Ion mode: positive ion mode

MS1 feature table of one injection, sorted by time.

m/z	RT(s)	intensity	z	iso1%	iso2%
165.988	961	1.2e1	-	-	-
664.672	961	5.2e1	-	-	-
674.650	961	5.1e1	-	-	-
607.585	961	5.0e1	-	-	-
600.538	961	4.9e1	-	-	-
354.365	961	3.8e1	-	-	-
547.498	961	3.0e1	-	-	-
585.503	961	1.9e1	-	-	-
571.481	961	1.7e1	-	-	-
629.406	961	8.9e0	-	-	-
243.884	962	5.2e1	-	-	-
579.563	962	5.1e1	-	-	-
565.543	962	4.7e1	-	-	-
532.489	962	3.0e1	-	-	-
250.178	962	1.6e1	-	-	-
602.560	962	6.0e1	-	-	-
658.621	962	5.2e1	1	58	-
574.529	962	4.9e1	-	-	-
111.519	962	4.3e1	-	-	-
508.483	962	4.2e1	1	49	-
520.486	962	4.1e1	-	-	-
684.639	962	3.3e1	-	-	-
611.634	962	2.9e1	-	-	-
694.717	962	2.4e1	-	-	-
494.470	962	2.3e1	-	-	-
719.736	962	1.3e1	-	-	-
652.657	963	5.0e1	-	-	-
704.687	963	5.0e1	-	-	-
633.609	963	4.3e1	-	-	-
679.680	963	3.2e1	-	-	-
293.284	963	3.0e1	-	-	-
223.984	963	3.0e1	-	-	-
484.493	963	3.0e1	-	-	-
339.347	963	2.8e1	-	-	-
100.011	963	1.9e1	-	-	-
543.463	963	1.4e1	-	-	-
560.510	964	4.3e1	-	-	-
490.422	964	1.6e1	-	-	-
105.957	964	1.2e1	-	-	-
595.592	964	4.8e1	-	-	-
